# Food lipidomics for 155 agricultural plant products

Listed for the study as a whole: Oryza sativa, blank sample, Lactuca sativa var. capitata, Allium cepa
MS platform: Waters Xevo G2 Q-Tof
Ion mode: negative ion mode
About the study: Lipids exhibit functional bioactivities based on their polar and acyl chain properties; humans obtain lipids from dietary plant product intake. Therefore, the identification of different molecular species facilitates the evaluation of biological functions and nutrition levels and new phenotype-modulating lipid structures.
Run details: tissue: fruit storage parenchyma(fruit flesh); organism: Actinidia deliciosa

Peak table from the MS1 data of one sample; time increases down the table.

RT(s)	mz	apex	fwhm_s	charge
57	199.939	4.8e2	3	1
57	191.053	1.9e2	3	-
57	356.906	1.8e2	4	-
57	109.041	5.1e2	10	-
59	155.947	4.1e2	3	-
59	457.936	2.2e2	4	-
59	109.038	1.4e2	10	-
60	144.881	2.7e2	11	-
60	510.852	1.6e2	5	-
60	324.713	1.6e2	5	-
61	436.967	4.9e2	5	-
61	265.151	2.9e2	5	-
61	147.942	1.4e2	7	-
61	139.959	2.3e2	3	-
62	489.873	3.5e2	9	-
62	407.001	3.1e2	4	-
62	137.010	1.8e2	5	-
62	927.852	1.0e2	4	-
63	681.903	3.2e2	4	-
63	301.973	2.3e2	5	-
63	331.947	4.3e2	5	-
63	154.997	2.1e2	3	-
64	182.840	4.1e2	4	-
64	356.900	2.6e2	5	-
64	400.894	1.7e2	3	-
64	684.897	1.3e2	2	-
65	109.039	4.3e2	5	-
65	155.952	3.1e2	5	-
65	195.982	1.6e2	6	-
66	193.022	2.8e2	7	-
66	121.038	1.8e2	4	-
66	927.843	1.3e2	4	-
67	331.950	3.9e2	5	-
67	680.900	3.7e2	8	-
68	407.006	3.2e2	5	-
68	332.958	1.8e2	5	-
68	184.946	1.7e2	8	-
68	277.185	1.3e2	3	-
69	448.964	4.7e2	5	-
69	129.021	3.7e2	4	-
69	320.721	3.6e2	15	-
69	199.941	2.8e2	5	-
69	925.833	1.7e2	4	-
70	191.057	4.7e2	5	-
70	195.951	1.9e2	2	-
70	489.868	1.4e2	4	-
70	99.926	1.1e2	4	-
70	155.949	5.0e2	7	-
70	257.987	2.2e2	6	-
71	322.717	3.5e2	9	-
71	142.884	1.6e2	5	-
71	238.893	1.1e2	5	-
71	137.009	1.2e2	4	-
71	586.843	1.2e2	5	-
72	681.913	1.8e2	5	-
73	356.901	2.0e2	4	-
73	490.890	2.4e2	4	-
73	681.903	2.3e2	9	-
74	109.040	3.7e2	6	-
74	457.939	1.5e2	2	-
74	436.969	4.1e2	6	-
75	341.901	1.4e2	4	-
76	144.883	1.6e2	3	-
76	489.876	4.0e2	4	-
77	311.165	2.4e2	5	-
78	158.978	2.4e2	3	-
78	332.953	2.2e2	4	-
80	257.987	3.1e2	5	-
80	142.884	2.7e2	4	-
80	147.942	1.9e2	5	-
81	193.027	3.6e2	2	-
81	331.943	2.8e2	3	-
82	320.712	3.8e2	5	-
82	703.883	2.1e2	4	-
82	139.958	2.8e2	13	-
83	112.012	4.1e2	5	-
83	187.946	1.9e2	8	-
83	285.941	1.3e2	5	-
83	180.844	4.3e2	3	-
83	109.042	3.7e2	15	-
83	457.941	3.7e2	7	-
84	182.834	2.2e2	4	-
85	448.959	4.0e2	4	-
85	458.947	3.2e2	8	-
85	139.954	2.3e2	7	-
85	735.823	1.0e2	5	-
86	322.716	4.4e2	6	-
86	184.955	2.8e2	7	-
86	543.801	2.3e2	5	-
86	195.947	2.2e2	6	-
87	107.027	3.2e2	5	-
87	702.880	1.9e2	4	-
87	341.900	1.8e2	3	-
87	320.719	3.3e2	9	-
87	331.953	3.1e2	5	-
87	147.940	2.2e2	6	-
87	511.855	1.3e2	5	-
87	926.852	1.4e2	2	-
88	703.901	1.2e2	8	-
88	390.959	2.8e2	11	-
89	546.925	2.5e2	3	-
89	144.885	2.2e2	5	-
90	390.951	2.5e2	4	-
90	142.882	2.2e2	11	-
90	334.898	1.8e2	5	-
90	235.918	1.7e2	5	-
90	703.886	1.4e2	5	-
90	139.958	3.9e2	7	-
91	140.965	2.0e2	5	-
91	325.183	2.3e2	5	-
92	436.968	3.3e2	11	-
92	318.721	1.9e2	9	-
93	193.026	3.8e2	7	-
93	279.905	3.2e2	7	-
93	279.910	2.7e2	4	-
93	99.926	2.6e2	4	-
93	167.953	1.5e2	5	-
95	491.879	9.7e1	3	-
95	192.019	4.8e2	3	-
96	173.011	5.0e2	6	-
96	488.867	3.3e2	6	-
96	235.917	2.1e2	6	-
96	195.945	1.9e2	5	-
97	147.935	2.7e2	6	-
97	146.878	1.9e2	2	-
97	112.013	2.5e2	5	-
98	324.714	2.7e2	5	-
98	586.831	2.7e2	3	-
99	436.958	3.4e2	5	-
99	199.944	3.6e2	5	-
99	320.719	3.0e2	4	-
99	681.897	1.4e2	3	-
99	391.963	1.2e2	5	-
99	322.716	5.2e2	7	-
99	193.029	1.9e2	3	-
99	341.898	1.1e2	7	-
100	109.039	3.8e2	3	-
100	448.959	2.9e2	10	-
100	184.960	2.8e2	3	-
100	279.910	2.4e2	3	-
100	257.983	3.7e2	3	-
101	147.939	1.6e2	6	-
101	139.956	5.1e2	5	-
101	184.953	3.0e2	5	-
102	257.989	1.6e2	5	-
102	144.886	1.4e2	3	-
102	297.979	9.7e1	3	-
102	158.972	3.7e2	3	-
102	99.926	1.6e2	5	-
103	448.968	4.0e2	4	1
103	299.198	2.1e2	2	-
103	182.835	1.5e2	4	-
103	155.953	4.6e2	5	-
103	144.879	2.2e2	3	-
104	457.939	4.1e2	4	-
105	112.009	1.8e2	4	-
105	144.922	1.7e2	4	-
105	405.034	3.6e2	5	-
106	322.707	2.9e2	3	-
106	320.719	4.2e2	4	-
106	407.002	3.2e2	2	-
106	273.937	2.1e2	9	-
106	154.997	1.2e2	4	-
106	109.043	3.1e2	8	-
106	279.913	2.7e2	5	-
106	681.901	2.4e2	4	-
108	390.953	1.8e2	6	-
108	167.950	1.8e2	2	-
108	281.906	1.7e2	5	-
108	158.975	4.3e2	5	-
108	112.012	2.0e2	3	-
109	147.938	2.4e2	4	-
110	142.882	3.1e2	2	-
110	488.877	3.0e2	4	-
110	139.957	3.0e2	2	-
110	195.946	3.4e2	4	-
110	184.950	3.3e2	7	-
111	158.969	1.4e2	3	-
111	437.968	1.3e2	2	-
111	331.949	2.8e2	7	-
111	191.927	1.0e2	3	-
112	279.907	3.7e2	5	-
112	155.949	2.2e2	9	-
112	510.851	2.1e2	3	-
112	407.000	1.2e2	3	-
112	318.902	1.0e2	3	-
112	134.034	2.2e2	5	-
112	121.041	2.2e2	6	-
113	322.720	4.6e2	5	-
113	227.944	2.7e2	2	-
113	107.025	1.5e2	6	-
113	491.883	1.4e2	4	-
113	546.922	1.7e2	2	-
113	458.946	1.5e2	3	-
114	115.001	5.0e2	5	-
114	279.913	2.5e2	3	-
114	281.906	2.1e2	2	-
114	144.922	1.9e2	2	-
115	158.974	2.2e2	2	-
115	130.041	1.9e2	3	-
